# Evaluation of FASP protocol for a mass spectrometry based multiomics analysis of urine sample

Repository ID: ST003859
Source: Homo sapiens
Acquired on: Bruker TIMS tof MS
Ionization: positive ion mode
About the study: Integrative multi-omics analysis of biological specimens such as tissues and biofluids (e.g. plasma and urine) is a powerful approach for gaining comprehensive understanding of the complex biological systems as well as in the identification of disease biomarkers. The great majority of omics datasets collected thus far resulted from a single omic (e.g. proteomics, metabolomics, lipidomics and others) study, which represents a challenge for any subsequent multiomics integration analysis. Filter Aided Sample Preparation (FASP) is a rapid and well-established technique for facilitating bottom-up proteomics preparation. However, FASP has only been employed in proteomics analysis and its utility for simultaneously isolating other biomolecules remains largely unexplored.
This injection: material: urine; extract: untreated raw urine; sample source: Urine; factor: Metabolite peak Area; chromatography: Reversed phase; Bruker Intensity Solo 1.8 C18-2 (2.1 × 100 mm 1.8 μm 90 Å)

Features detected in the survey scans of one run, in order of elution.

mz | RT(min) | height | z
169.058 | 5.73 | 2.4e3 | -
288.130 | 5.73 | 2.3e3 | -
332.129 | 5.73 | 2.3e3 | -
176.068 | 5.73 | 2.2e3 | -
301.045 | 5.73 | 2.0e3 | -
454.151 | 5.73 | 2.0e3 | 1
204.084 | 5.74 | 2.6e3 | -
366.134 | 5.74 | 2.5e3 | -
244.151 | 5.74 | 2.5e3 | -
151.035 | 5.74 | 2.3e3 | -
60.080 | 5.74 | 2.2e3 | -
219.131 | 5.74 | 1.8e3 | -
300.176 | 5.75 | 2.2e3 | -
449.168 | 5.75 | 2.0e3 | 2
255.082 | 5.75 | 1.9e3 | -
224.125 | 5.76 | 7.3e3 | -
187.142 | 5.76 | 6.2e3 | -
187.178 | 5.76 | 4.0e3 | -
204.157 | 5.76 | 3.3e3 | -
375.182 | 5.76 | 2.9e3 | 1
214.141 | 5.76 | 2.0e3 | -
361.098 | 5.77 | 6.6e3 | 1
261.214 | 5.77 | 2.7e3 | 1
387.182 | 5.77 | 2.1e3 | -
186.146 | 5.77 | 1.9e3 | -
215.136 | 5.77 | 1.8e3 | -
502.063 | 5.77 | 1.8e3 | -
222.157 | 5.77 | 1.7e3 | -
368.093 | 5.78 | 4.5e3 | -
288.177 | 5.78 | 4.0e3 | -
329.112 | 5.78 | 3.0e3 | -
237.157 | 5.78 | 2.1e3 | -
115.074 | 5.78 | 1.9e3 | -
463.222 | 5.78 | 1.8e3 | -
816.847 | 5.79 | 7.8e3 | 2
368.141 | 5.79 | 4.0e3 | 1
291.103 | 5.79 | 2.8e3 | -
302.083 | 5.79 | 2.8e3 | -
286.161 | 5.79 | 2.1e3 | -
309.114 | 5.79 | 2.1e3 | -
298.160 | 5.79 | 2.0e3 | -
505.171 | 5.80 | 8.2e3 | 1
393.121 | 5.80 | 6.1e3 | 1
274.161 | 5.80 | 5.9e3 | 1
331.095 | 5.80 | 4.4e3 | 1
210.121 | 5.80 | 3.7e3 | -
278.107 | 5.80 | 3.4e3 | -
133.084 | 5.80 | 3.3e3 | -
238.068 | 5.80 | 3.2e3 | -
238.115 | 5.80 | 2.9e3 | 1
168.111 | 5.80 | 2.2e3 | -
517.196 | 5.80 | 2.1e3 | 1
151.084 | 5.80 | 1.9e3 | -
255.094 | 5.81 | 6.8e3 | 1
277.076 | 5.81 | 3.5e3 | -
136.060 | 5.81 | 3.3e3 | -
472.121 | 5.81 | 2.7e3 | -
627.138 | 5.81 | 2.5e3 | -
69.044 | 5.81 | 2.4e3 | -
358.156 | 5.81 | 1.8e3 | -
182.041 | 5.81 | 1.8e3 | -
818.352 | 5.81 | 1.8e3 | -
302.192 | 5.82 | 9.3e3 | 1
255.131 | 5.82 | 8.8e3 | -
126.053 | 5.82 | 5.6e3 | -
351.103 | 5.82 | 3.1e3 | -
378.111 | 5.82 | 2.0e3 | -
375.207 | 5.83 | 5.2e3 | 1
342.082 | 5.83 | 4.8e3 | 1
269.146 | 5.83 | 4.2e3 | -
243.167 | 5.83 | 3.8e3 | -
277.115 | 5.83 | 3.8e3 | -
176.035 | 5.83 | 3.3e3 | -
221.089 | 5.83 | 2.8e3 | -
241.115 | 5.83 | 2.8e3 | -
389.150 | 5.84 | 5.5e3 | 1
237.073 | 5.84 | 4.8e3 | -
448.188 | 5.84 | 4.4e3 | 1
318.162 | 5.84 | 3.7e3 | -
346.181 | 5.84 | 3.4e3 | -
407.179 | 5.84 | 3.2e3 | 1
357.197 | 5.84 | 3.0e3 | -
336.144 | 5.84 | 2.5e3 | -
208.094 | 5.84 | 2.4e3 | -
486.191 | 5.84 | 2.1e3 | -
339.066 | 5.84 | 1.9e3 | -
334.172 | 5.85 | 7.7e3 | 1
218.039 | 5.85 | 6.1e3 | -
239.145 | 5.85 | 2.2e3 | -
401.175 | 5.85 | 2.1e3 | 1
300.140 | 5.86 | 6.6e3 | 1
258.141 | 5.86 | 2.1e3 | -
192.100 | 5.86 | 2.0e3 | -
531.235 | 5.86 | 1.8e3 | -
339.086 | 5.87 | 6.9e3 | -
72.080 | 5.87 | 5.6e3 | -
231.167 | 5.87 | 4.1e3 | -
474.167 | 5.87 | 3.5e3 | 1
344.202 | 5.87 | 2.0e3 | -
326.128 | 5.87 | 1.9e3 | -
189.121 | 5.87 | 1.9e3 | -
195.110 | 5.88 | 9.2e3 | 1
330.144 | 5.88 | 8.3e3 | 1
317.203 | 5.88 | 7.1e3 | 1
227.125 | 5.88 | 5.5e3 | -
209.115 | 5.88 | 4.5e3 | -
425.136 | 5.88 | 2.8e3 | -
171.110 | 5.88 | 2.4e3 | -
243.131 | 5.88 | 2.2e3 | -
602.254 | 5.88 | 1.8e3 | -
228.129 | 5.88 | 1.7e3 | -
240.131 | 5.89 | 9.3e3 | 1
162.053 | 5.89 | 5.0e3 | -
403.155 | 5.89 | 4.6e3 | 1
173.053 | 5.89 | 3.7e3 | -
362.166 | 5.89 | 2.0e3 | -
340.146 | 5.89 | 1.8e3 | 1
457.176 | 5.90 | 5.6e3 | -
607.241 | 5.90 | 4.7e3 | 1
268.126 | 5.90 | 2.9e3 | 1
649.273 | 5.90 | 2.0e3 | -
269.107 | 5.90 | 1.9e3 | -
348.197 | 5.90 | 1.9e3 | -
140.105 | 5.90 | 1.8e3 | -
70.028 | 5.91 | 4.2e3 | -
542.170 | 5.91 | 4.0e3 | 1
488.156 | 5.91 | 3.8e3 | 1
426.192 | 5.91 | 3.6e3 | -
309.050 | 5.91 | 3.4e3 | -
302.155 | 5.91 | 2.2e3 | -
405.125 | 5.91 | 1.8e3 | 1
229.115 | 5.92 | 9.4e3 | -
183.110 | 5.92 | 6.6e3 | 1
270.130 | 5.92 | 3.9e3 | -
244.114 | 5.92 | 3.9e3 | -
155.116 | 5.92 | 2.2e3 | -
360.196 | 5.92 | 2.1e3 | -
44.049 | 5.92 | 1.9e3 | -
198.110 | 5.92 | 1.8e3 | -
275.106 | 5.93 | 5.6e3 | 1
53.001 | 5.93 | 3.6e3 | -
325.172 | 5.93 | 2.8e3 | -
75.022 | 5.93 | 2.5e3 | -
66.045 | 5.93 | 2.1e3 | -
151.073 | 5.93 | 1.9e3 | -
61.006 | 5.94 | 9.3e3 | -
65.038 | 5.94 | 8.7e3 | -
62.014 | 5.94 | 7.9e3 | -
142.063 | 5.94 | 7.8e3 | -
409.182 | 5.94 | 6.1e3 | 1
132.079 | 5.94 | 5.3e3 | -
643.253 | 5.94 | 4.3e3 | 1
90.045 | 5.94 | 4.0e3 | -
439.166 | 5.94 | 4.0e3 | 1
74.014 | 5.94 | 3.8e3 | -
607.205 | 5.94 | 3.5e3 | 1
50.014 | 5.94 | 3.0e3 | -
51.022 | 5.94 | 2.7e3 | -
253.124 | 5.94 | 2.5e3 | -
331.092 | 5.94 | 2.0e3 | -
443.159 | 5.95 | 7.5e3 | 2
159.089 | 5.95 | 7.0e3 | 1
549.201 | 5.95 | 5.1e3 | 1
616.234 | 5.95 | 3.1e3 | 1
261.087 | 5.95 | 3.1e3 | -
117.068 | 5.95 | 3.0e3 | -
130.063 | 5.95 | 2.5e3 | -
346.218 | 5.95 | 2.3e3 | -
199.142 | 5.95 | 2.1e3 | -
485.197 | 5.95 | 3.5e3 | 1
621.185 | 5.95 | 3.0e3 | 1
160.073 | 5.95 | 1.8e3 | -
130.048 | 5.96 | 6.6e3 | -
282.113 | 5.96 | 3.9e3 | -
285.140 | 5.96 | 3.3e3 | -
311.120 | 5.96 | 2.9e3 | -
315.130 | 5.96 | 2.1e3 | -
258.109 | 5.97 | 5.4e3 | 1
213.120 | 5.97 | 4.4e3 | -
60.080 | 5.97 | 4.0e3 | -
83.048 | 5.97 | 2.0e3 | -
261.126 | 5.97 | 1.9e3 | -
395.150 | 5.97 | 1.8e3 | -
241.067 | 5.97 | 1.7e3 | -
321.177 | 5.98 | 3.8e3 | 1
373.107 | 5.98 | 2.9e3 | 1
428.113 | 5.98 | 2.9e3 | -
254.109 | 5.98 | 2.4e3 | -
275.118 | 5.98 | 1.8e3 | -
379.131 | 5.98 | 1.7e3 | -
417.097 | 5.99 | 4.6e3 | 1
263.099 | 5.99 | 3.3e3 | 1
333.071 | 5.99 | 3.2e3 | -
762.859 | 5.99 | 3.1e3 | 2
303.091 | 5.99 | 2.9e3 | -
343.108 | 5.99 | 2.4e3 | -
94.027 | 5.99 | 2.2e3 | -
122.023 | 5.99 | 2.1e3 | -
201.030 | 6.00 | 8.5e3 | 1
267.130 | 6.00 | 7.1e3 | 1
